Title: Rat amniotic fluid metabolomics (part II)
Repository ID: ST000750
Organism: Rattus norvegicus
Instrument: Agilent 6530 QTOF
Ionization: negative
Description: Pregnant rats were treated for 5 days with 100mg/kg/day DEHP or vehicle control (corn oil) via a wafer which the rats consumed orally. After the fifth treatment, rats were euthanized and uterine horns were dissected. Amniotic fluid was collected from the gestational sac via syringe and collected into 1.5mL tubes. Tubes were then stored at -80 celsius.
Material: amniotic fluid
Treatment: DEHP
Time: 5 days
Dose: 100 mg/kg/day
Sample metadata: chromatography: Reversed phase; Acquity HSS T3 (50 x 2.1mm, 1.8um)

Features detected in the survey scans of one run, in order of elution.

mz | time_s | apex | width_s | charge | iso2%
221.946 | 527 | 1.0e3 | 19 | - | -
359.126 | 528 | 2.2e3 | 4 | - | -
359.124 | 528 | 2.4e3 | 5 | - | -
378.916 | 529 | 1.1e3 | 14 | - | -
92.928 | 529 | 9.9e2 | 18 | - | -
197.021 | 530 | 1.0e3 | 14 | - | -
161.046 | 531 | 1.1e3 | 7 | - | -
159.102 | 531 | 1.3e3 | 7 | - | -
551.109 | 536 | 1.3e3 | 4 | - | -
393.156 | 536 | 1.2e3 | 4 | - | -
717.289 | 536 | 4.3e3 | 3 | 1 | -
473.096 | 536 | 3.2e3 | 4 | 1 | 42
785.275 | 536 | 1.5e3 | 4 | 1 | -
613.082 | 536 | 1.5e3 | 5 | - | -
551.113 | 536 | 1.1e3 | 5 | - | -
545.096 | 537 | 2.8e3 | 5 | 1 | -
467.079 | 537 | 1.1e3 | 5 | - | -
535.069 | 537 | 1.1e3 | 5 | - | -
221.945 | 540 | 1.1e3 | 20 | - | -
235.925 | 544 | 1.1e3 | 12 | - | -
178.975 | 545 | 1.8e3 | 66 | - | -
134.865 | 546 | 2.4e3 | 178 | - | -
232.915 | 547 | 1.9e3 | 76 | - | -
146.938 | 548 | 1.1e3 | 7 | - | -
363.179 | 550 | 9.7e2 | 6 | - | -
161.045 | 551 | 1.2e3 | 19 | - | -
197.022 | 552 | 1.1e3 | 47 | - | -
300.904 | 552 | 1.0e3 | 18 | - | -
130.963 | 552 | 1.5e3 | 12 | - | -
285.041 | 553 | 1.5e3 | 6 | - | -
365.086 | 556 | 2.2e3 | 5 | - | -
215.033 | 556 | 9.3e2 | 26 | - | -
159.101 | 558 | 1.0e3 | 4 | - | -
175.960 | 563 | 1.1e3 | 37 | - | -
205.839 | 563 | 1.0e3 | 36 | - | -
248.961 | 564 | 2.2e3 | 512 | - | -
345.135 | 565 | 1.5e3 | 6 | - | -
230.956 | 567 | 9.6e2 | 35 | - | -
157.011 | 568 | 9.5e2 | 61 | - | -
347.150 | 571 | 9.8e2 | 5 | - | -
238.931 | 572 | 1.0e3 | 68 | - | -
227.089 | 572 | 1.2e3 | 5 | - | -
159.102 | 573 | 5.1e3 | 5 | 1 | -
417.119 | 575 | 3.2e3 | 5 | 1 | -
130.961 | 575 | 1.1e3 | 22 | - | -
378.917 | 582 | 1.3e3 | 47 | - | -
136.863 | 583 | 1.2e3 | 62 | - | -
178.975 | 586 | 1.8e3 | 21 | - | -
238.930 | 586 | 1.0e3 | 11 | - | -
300.902 | 587 | 1.2e3 | 38 | - | -
372.901 | 587 | 1.1e3 | 53 | - | -
157.011 | 588 | 1.1e3 | 79 | - | -
170.943 | 588 | 1.1e3 | 29 | - | -
190.928 | 589 | 1.3e3 | 90 | - | -
215.868 | 591 | 9.8e2 | 13 | - | -
378.917 | 591 | 9.6e2 | 11 | - | -
256.954 | 592 | 1.0e3 | 42 | - | -
300.905 | 592 | 1.0e3 | 4 | - | -
232.914 | 594 | 1.6e3 | 4 | - | -
230.957 | 595 | 1.0e3 | 7 | - | -
325.179 | 598 | 1.0e3 | 4 | - | -
497.334 | 600 | 1.1e3 | 6 | 1 | -
159.102 | 603 | 1.1e3 | 12 | - | -
130.963 | 604 | 1.2e3 | 4 | - | -
207.051 | 604 | 9.5e2 | 37 | - | -
230.955 | 606 | 1.1e3 | 26 | - | -
178.974 | 608 | 1.7e3 | 17 | - | -
130.961 | 608 | 1.4e3 | 35 | - | -
197.022 | 608 | 1.2e3 | 46 | - | -
238.932 | 608 | 9.5e2 | 7 | - | -
145.087 | 609 | 2.0e3 | 6 | - | -
372.902 | 609 | 1.0e3 | 21 | - | -
190.927 | 610 | 1.4e3 | 14 | - | -
355.170 | 610 | 9.6e2 | 4 | - | -
378.918 | 616 | 1.1e3 | 37 | - | -
256.952 | 617 | 1.0e3 | 9 | - | -
256.955 | 619 | 1.1e3 | 36 | - | -
152.979 | 619 | 1.1e3 | 39 | - | -
175.959 | 621 | 1.2e3 | 44 | - | -
300.902 | 622 | 1.3e3 | 62 | - | -
146.938 | 622 | 9.5e2 | 31 | - | -
261.134 | 624 | 1.2e3 | 4 | - | -
868.396 | 625 | 1.2e3 | 5 | 2 | -
238.073 | 625 | 9.5e2 | 3 | - | -
235.925 | 626 | 1.4e3 | 96 | - | -
238.931 | 627 | 1.2e3 | 28 | - | -
230.958 | 630 | 1.0e3 | 8 | - | -
197.022 | 632 | 1.2e3 | 6 | - | -
235.924 | 633 | 9.8e2 | 4 | - | -
372.900 | 637 | 9.9e2 | 66 | - | -
130.960 | 638 | 1.4e3 | 21 | - | -
178.975 | 639 | 1.7e3 | 48 | - | -
317.114 | 641 | 1.3e3 | 5 | - | -
113.989 | 641 | 9.9e2 | 11 | - | -
215.032 | 642 | 9.6e2 | 24 | - | -
232.916 | 645 | 1.8e3 | 59 | - | -
363.180 | 645 | 1.4e3 | 4 | - | -
271.050 | 646 | 1.1e3 | 5 | - | -
209.078 | 647 | 3.6e3 | 6 | - | -
175.959 | 651 | 9.7e2 | 29 | - | -
230.956 | 653 | 1.1e3 | 37 | - | -
130.957 | 654 | 1.3e3 | 10 | - | -
159.102 | 655 | 1.8e3 | 6 | - | -
130.960 | 657 | 1.3e3 | 4 | - | -
238.931 | 658 | 1.0e3 | 87 | - | -
207.836 | 659 | 1.1e3 | 84 | - | -
239.903 | 660 | 9.4e2 | 72 | - | -
175.960 | 660 | 1.0e3 | 29 | - | -
146.937 | 664 | 1.0e3 | 17 | - | -
301.068 | 665 | 1.0e3 | 5 | - | -
306.925 | 665 | 9.5e2 | 29 | - | -
171.103 | 666 | 4.3e3 | 7 | 1 | -
317.116 | 666 | 1.1e3 | 6 | - | -
160.843 | 666 | 9.5e2 | 8 | - | -
130.958 | 667 | 1.5e3 | 21 | - | -
211.097 | 668 | 1.6e3 | 5 | - | -
178.975 | 671 | 1.7e3 | 18 | - | -
180.899 | 674 | 9.4e2 | 4 | - | -
230.955 | 675 | 1.3e3 | 13 | - | -
300.901 | 676 | 1.0e3 | 24 | - | -
378.917 | 677 | 1.2e3 | 55 | - | -
178.975 | 678 | 1.5e3 | 3 | - | -
161.045 | 679 | 1.0e3 | 83 | - | -
130.956 | 680 | 1.3e3 | 12 | - | -
178.972 | 680 | 1.3e3 | 4 | - | -
219.847 | 683 | 1.1e3 | 44 | - | -
146.940 | 683 | 1.0e3 | 5 | - | -
378.918 | 684 | 1.3e3 | 16 | - | -
235.925 | 691 | 1.4e3 | 28 | - | -
207.931 | 692 | 1.7e3 | 180 | - | -
600.389 | 693 | 4.1e3 | 5 | 1 | 37
982.988 | 693 | 3.3e3 | 2 | 1 | -
235.923 | 693 | 1.2e3 | 5 | - | -
213.082 | 696 | 1.5e3 | 5 | - | -
239.903 | 699 | 9.6e2 | 22 | - | -
378.917 | 700 | 1.2e3 | 21 | - | -
235.925 | 701 | 1.3e3 | 17 | - | -
253.051 | 702 | 2.9e3 | 5 | - | -
159.102 | 704 | 4.2e3 | 5 | - | -
267.848 | 705 | 9.8e2 | 32 | - | -
232.915 | 706 | 1.8e3 | 14 | - | -
130.956 | 709 | 1.7e3 | 21 | - | -
255.822 | 710 | 1.3e3 | 61 | - | -
255.113 | 711 | 1.0e3 | 5 | - | -
215.868 | 712 | 9.5e2 | 31 | - | -
140.986 | 714 | 4.4e3 | 573 | - | -
381.108 | 714 | 1.2e3 | 5 | - | -
372.901 | 714 | 1.1e3 | 61 | - | -
239.903 | 715 | 1.0e3 | 23 | - | -
378.920 | 716 | 1.1e3 | 7 | - | -
347.150 | 716 | 3.3e3 | 5 | 1 | -
207.836 | 718 | 1.3e3 | 20 | - | -
136.862 | 719 | 1.0e3 | 11 | - | -
230.954 | 720 | 1.0e3 | 22 | - | -
130.952 | 722 | 1.6e3 | 8 | - | -
207.931 | 722 | 1.4e3 | 12 | - | -
265.852 | 723 | 1.2e3 | 4 | - | -
134.866 | 726 | 2.3e3 | 100 | - | -
219.846 | 727 | 1.3e3 | 45 | - | -
300.902 | 727 | 1.2e3 | 57 | - | -
331.128 | 729 | 1.7e3 | 5 | - | -
130.087 | 730 | 9.9e2 | 21 | - | -
331.131 | 730 | 1.5e3 | 5 | - | -
255.112 | 731 | 1.2e3 | 8 | - | -
215.869 | 731 | 1.1e3 | 23 | - | -
178.975 | 733 | 1.8e3 | 85 | - | -
146.937 | 733 | 1.1e3 | 65 | - | -
272.150 | 734 | 2.7e3 | 7 | 1 | -
256.954 | 734 | 1.1e3 | 62 | - | -
171.102 | 737 | 1.7e3 | 5 | - | -
214.144 | 738 | 2.9e3 | 5 | 1 | -
130.952 | 738 | 1.8e3 | 24 | - | -
146.936 | 739 | 1.0e3 | 9 | - | -
372.901 | 741 | 9.8e2 | 6 | - | -
230.959 | 748 | 9.6e2 | 5 | - | -
131.071 | 748 | 1.4e3 | 5 | - | -
255.825 | 749 | 1.0e3 | 4 | - | -
219.849 | 749 | 1.1e3 | 4 | - | -
130.955 | 750 | 1.7e3 | 6 | - | -
235.925 | 753 | 1.4e3 | 70 | - | -
215.869 | 753 | 1.1e3 | 23 | - | -
205.839 | 757 | 1.4e3 | 87 | - | -
230.955 | 761 | 1.1e3 | 59 | - | -
257.819 | 762 | 1.2e3 | 178 | - | -
239.127 | 766 | 9.6e2 | 13 | - | -
982.985 | 767 | 1.1e3 | 3 | - | -
713.475 | 768 | 1.0e3 | 5 | - | -
173.118 | 769 | 3.9e3 | 6 | 1 | -
265.851 | 769 | 1.5e3 | 102 | - | -
241.105 | 769 | 9.9e2 | 6 | - | -
152.979 | 770 | 1.2e3 | 79 | - | -
215.870 | 776 | 1.0e3 | 4 | - | -
170.943 | 776 | 9.5e2 | 24 | - | -
378.917 | 778 | 1.4e3 | 91 | - | -
190.928 | 780 | 1.8e3 | 168 | - | -
331.153 | 780 | 1.4e3 | 6 | - | -
201.114 | 781 | 2.2e3 | 6 | - | -
219.847 | 781 | 1.2e3 | 35 | - | -
255.820 | 781 | 9.9e2 | 4 | - | -
300.903 | 782 | 9.8e2 | 40 | - | -
